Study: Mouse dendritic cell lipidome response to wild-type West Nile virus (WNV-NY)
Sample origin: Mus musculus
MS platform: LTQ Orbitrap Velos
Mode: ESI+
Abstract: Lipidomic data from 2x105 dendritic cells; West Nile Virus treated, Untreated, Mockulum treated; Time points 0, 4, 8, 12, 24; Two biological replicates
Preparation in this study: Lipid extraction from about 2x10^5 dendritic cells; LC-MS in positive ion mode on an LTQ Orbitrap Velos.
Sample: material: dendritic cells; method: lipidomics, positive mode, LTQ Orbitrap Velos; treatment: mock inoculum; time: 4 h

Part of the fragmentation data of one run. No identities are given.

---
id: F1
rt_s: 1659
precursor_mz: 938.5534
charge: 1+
ions:
  336.9206: 14
  398.3419: 21
  427.4275: 34
  450.4575: 12
  475.4911: 10
  522.5237: 11
  526.3149: 14
  616.5037: 10
  619.4065: 14
  620.1411: 11
  621.1942: 22
  659.4814: 100
  678.9385: 9
  694.6288: 23
  696.8264: 15
  704.5388: 26
  733.2263: 20
  750.8051: 9
  790.4952: 14
  902.7219: 18
  903.7653: 9
  906.6711: 25
  911.4033: 11
  918.3387: 10
  920.4763: 57
  921.5215: 13
  927.5774: 14
  930.3834: 19

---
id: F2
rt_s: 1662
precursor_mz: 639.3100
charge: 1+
ions:
  331.1342: 15
  337.0267: 3
  338.0303: 3
  369.1861: 5
  377.0947: 6
  387.1974: 14
  393.0894: 4
  394.0942: 7
  395.0961: 6
  433.1589: 20
  526.1892: 11
  527.1918: 25
  582.2519: 25
  583.2551: 100
  639.3192: 19

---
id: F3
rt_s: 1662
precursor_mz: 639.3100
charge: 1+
ions:
  387.2641: 4
  433.1369: 17
  526.2291: 2
  527.2432: 3
  581.3165: 5
  582.3214: 41
  583.2377: 100
  583.9196: 4

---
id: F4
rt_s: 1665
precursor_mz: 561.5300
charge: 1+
ions:
  233.1850: 6
  245.2082: 8
  247.2502: 7
  253.1627: 6
  263.2675: 12
  264.3263: 9
  268.2112: 7
  279.2453: 7
  280.3527: 77
  281.3451: 59
  282.2692: 37
  305.2668: 7
  415.9417: 7
  449.0537: 10
  450.0229: 14
  451.1927: 10
  489.3051: 5
  504.3598: 9
  505.3202: 29
  506.2730: 15
  526.5847: 23
  527.6312: 11
  529.3629: 10
  543.5223: 31
  544.6075: 76
  545.5114: 6
  550.6211: 12
  561.5323: 100

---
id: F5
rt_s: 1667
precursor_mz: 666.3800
ions:
  271.2084: 4
  279.1172: 5
  335.1805: 10
  453.1281: 3
  509.1904: 27
  565.2541: 19
  621.3170: 100

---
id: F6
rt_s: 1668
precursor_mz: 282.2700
ions:
  184.1532: 2
  198.1643: 2
  245.2493: 2
  246.2649: 4
  247.2318: 48
  264.2470: 10
  265.2237: 100

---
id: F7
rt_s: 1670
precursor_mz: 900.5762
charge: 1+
ions:
  271.3325: 6
  277.0309: 9
  280.2534: 7
  509.1051: 15
  531.9009: 6
  565.3722: 26
  601.7214: 5
  620.2336: 2
  621.3324: 100
  621.9684: 19
  737.7019: 10
  840.8719: 7
  844.7241: 3
  845.6206: 4
  847.6921: 14
  862.6384: 6
  865.6323: 4
  868.6198: 7
  882.4865: 17
  883.8436: 4

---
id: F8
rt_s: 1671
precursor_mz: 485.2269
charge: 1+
ions:
  215.1559: 4
  241.1949: 12
  271.2260: 11
  279.1325: 3
  335.2058: 12
  361.1383: 2
  373.1387: 6
  417.2030: 6
  429.1765: 100
  429.8250: 4

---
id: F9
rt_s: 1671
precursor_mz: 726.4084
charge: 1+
ions:
  182.1927: 2
  331.1338: 5
  369.1863: 4
  377.0952: 5
  387.1970: 35
  433.1582: 51
  583.2638: 16
  639.3273: 100
  668.3546: 54

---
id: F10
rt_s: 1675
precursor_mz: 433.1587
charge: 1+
ions:
  154.0624: 5
  171.1115: 12
  215.1266: 5
  223.0337: 6
  245.0510: 7
  271.2536: 4
  279.0493: 16
  304.2018: 3
  321.0013: 28
  335.1667: 18
  347.0879: 2
  377.0633: 100
  381.3111: 2
  398.3426: 12
  399.4375: 2
  415.3477: 12
  416.3467: 42

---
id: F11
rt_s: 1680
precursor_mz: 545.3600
ions:
  165.0328: 34
  193.1370: 9
  241.0649: 6
  259.1872: 2
  265.9208: 3
  297.1273: 10
  353.1910: 100
  489.2574: 18
  513.2695: 7

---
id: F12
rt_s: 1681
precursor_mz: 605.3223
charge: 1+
ions:
  121.1023: 4
  159.0820: 15
  193.0432: 8
  197.1341: 4
  213.1660: 15
  215.0856: 4
  215.1452: 31
  223.0541: 22
  225.0694: 5
  241.0650: 10
  243.1769: 13
  269.1327: 13
  271.2084: 84
  279.1172: 100
  281.1334: 7
  297.1279: 13
  335.1805: 63
  337.1959: 51
  343.0892: 9
  353.1913: 3
  361.0998: 6
  375.1768: 6
  386.1718: 3
  399.1521: 5
  417.1626: 5
  493.1998: 6
  549.2630: 5
  605.3218: 75

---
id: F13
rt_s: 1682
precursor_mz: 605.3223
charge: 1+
ions:
  159.0999: 5
  205.0334: 2
  213.1732: 4
  215.1036: 13
  223.0862: 9
  241.0539: 12
  243.2589: 7
  269.1072: 5
  271.1941: 43
  279.0692: 44
  281.1176: 3
  297.1544: 19
  319.1359: 3
  335.1476: 100
  337.1875: 33
  343.1341: 4
  353.1966: 6
  399.2251: 4
  437.2339: 5
  487.2853: 8
  493.2445: 30
  547.3810: 6
  549.2555: 88
  587.5160: 6
  588.4800: 4

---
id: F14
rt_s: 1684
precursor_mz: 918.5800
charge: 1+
ions:
  281.3093: 3
  282.2734: 3
  283.3499: 2
  311.3096: 3
  581.4306: 4
  582.3077: 4
  583.2777: 5
  637.3597: 42
  638.3469: 88
  639.3663: 100
  901.5973: 8

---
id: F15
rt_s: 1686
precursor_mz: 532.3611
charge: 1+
ions:
  319.1136: 4
  375.1760: 100
  431.2390: 87
  487.3020: 32

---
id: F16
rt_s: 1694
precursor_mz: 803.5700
ions:
  203.1733: 7
  219.2150: 100
  220.1346: 77
  221.2126: 22
  311.3565: 12
  312.3520: 6
  521.0960: 4
  525.4049: 6
  536.6510: 4
  541.8937: 3
  559.4822: 4
  560.3623: 7
  561.4265: 5
  562.4057: 5
  585.3525: 3
  586.4554: 5
  666.9194: 3
  674.0791: 3
  674.7606: 4
  711.1116: 4
  729.6670: 10
  730.5658: 11
  740.6154: 5
  745.3997: 6
  768.5793: 6
  785.5149: 22
  786.5304: 75
  791.9390: 5

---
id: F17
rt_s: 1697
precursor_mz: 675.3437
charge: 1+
ions:
  507.1543: 20
  563.2175: 100
  619.2807: 16

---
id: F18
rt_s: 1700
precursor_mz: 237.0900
ions:
  95.0866: 3
  97.1022: 4
  109.1023: 3
  116.9692: 70
  121.1024: 3
  123.1181: 3
  134.9799: 12
  135.1180: 4
  137.1338: 2
  149.1341: 4
  152.9906: 3
  163.1498: 3
  195.0382: 100
  219.2131: 16
  237.0863: 14

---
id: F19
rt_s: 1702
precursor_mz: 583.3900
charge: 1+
ions:
  147.1186: 3
  163.1135: 4
  219.1765: 100
  331.1341: 5
  337.0272: 6
  338.0302: 8
  339.0320: 8
  377.0952: 4
  393.0901: 6
  394.0940: 13
  395.0954: 16
  470.1259: 4
  471.1286: 8
  526.1894: 10
  527.1915: 49

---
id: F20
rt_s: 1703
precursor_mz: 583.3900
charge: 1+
ions:
  219.1284: 100
  377.1034: 3
  454.1455: 2
  510.3699: 2
  525.2434: 2
  526.2439: 28
  527.1811: 82
  528.0538: 2

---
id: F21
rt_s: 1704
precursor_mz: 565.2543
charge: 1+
ions:
  215.0891: 4
  241.1798: 3
  271.1709: 11
  279.0803: 5
  281.2654: 2
  335.1608: 17
  453.1258: 7
  509.2100: 100
  510.2621: 2

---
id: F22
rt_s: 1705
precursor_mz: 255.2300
ions:
  109.1188: 2
  129.0998: 3
  135.0416: 2
  143.0288: 4
  157.0610: 5
  163.1384: 2
  171.0850: 7
  185.1079: 6
  191.1421: 6
  199.1289: 6
  201.1612: 7
  209.1401: 13
  213.1570: 2
  219.1613: 22
  227.2046: 4
  237.1886: 100

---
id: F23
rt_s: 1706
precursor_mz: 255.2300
ions:
  129.1298: 3
  137.0777: 2
  143.1054: 4
  153.1302: 2
  157.0848: 5
  167.1807: 2
  171.1090: 7
  185.1327: 5
  191.2232: 5
  199.1359: 5
  201.1870: 7
  209.1750: 11
  219.1891: 21
  227.2379: 3
  237.1965: 100
  238.0537: 4

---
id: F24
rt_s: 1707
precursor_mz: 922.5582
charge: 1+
ions:
  211.0770: 9
  285.2757: 7
  286.3083: 59
  302.3376: 6
  311.2017: 8
  432.1839: 7
  473.4521: 6
  490.1092: 7
  505.3868: 8
  568.8710: 6
  582.2811: 10
  612.5377: 10
  636.4475: 7
  637.3339: 7
  639.7429: 8
  643.2937: 100
  644.2010: 10
  676.9474: 10
  716.3760: 11
  774.5325: 10
  779.4637: 11
  845.2047: 9
  863.1868: 17
  864.5012: 42
  867.0446: 7
  892.7906: 8
  904.6638: 24
  905.5159: 30

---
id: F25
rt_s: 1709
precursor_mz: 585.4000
ions:
  133.0872: 3
  163.1135: 5
  164.1167: 3
  219.1767: 85
  220.1800: 100
  221.1833: 41
  529.1964: 3

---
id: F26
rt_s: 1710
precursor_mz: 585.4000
ions:
  219.1027: 85
  220.1024: 100
  221.1114: 45
  455.3169: 2
  456.2125: 2
  512.2673: 4
  529.2015: 4
  567.5305: 5
  568.4264: 10

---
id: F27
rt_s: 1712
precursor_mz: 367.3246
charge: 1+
ions:
  277.2737: 11
  295.2714: 100
  313.2987: 11
  349.3646: 7

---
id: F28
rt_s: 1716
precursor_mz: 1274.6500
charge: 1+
ions:
  413.1276: 3
  447.3038: 2
  469.0255: 4
  525.2535: 21
  526.2924: 4
  581.4327: 53
  582.2833: 20
  583.0052: 5
  637.4174: 100
  638.3459: 74
  653.7161: 3
  797.7073: 3
  1256.5476: 2
  1258.4580: 3

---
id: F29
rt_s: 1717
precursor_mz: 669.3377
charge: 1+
ions:
  117.0113: 15
  147.0222: 6
  165.0329: 3
  175.0173: 8
  181.0279: 24
  227.0494: 4
  231.0806: 6
  241.0650: 2
  275.0710: 4
  283.1124: 6
  297.1281: 2
  313.1232: 11
  321.0322: 11
  331.1343: 100
  332.1378: 3
  347.0845: 4
  369.1867: 41
  377.0956: 46
  387.1975: 39
  433.1588: 66
  434.1627: 3
  527.2023: 5
  565.2536: 2
  583.2653: 6
  621.3165: 7
  639.3276: 3

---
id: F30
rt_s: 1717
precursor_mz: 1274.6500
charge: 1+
ions:
  469.2968: 3
  470.2034: 2
  525.3003: 15
  526.2992: 16
  581.2833: 46
  582.3956: 32
  637.4128: 100
  638.3763: 82
  639.1792: 2
  750.7351: 5
  810.8203: 4
  895.3669: 2
  980.7358: 5
  1037.0271: 3
  1064.7339: 5
  1201.7698: 3
  1216.7314: 5
  1230.8096: 3
  1242.7864: 5
  1258.1184: 3
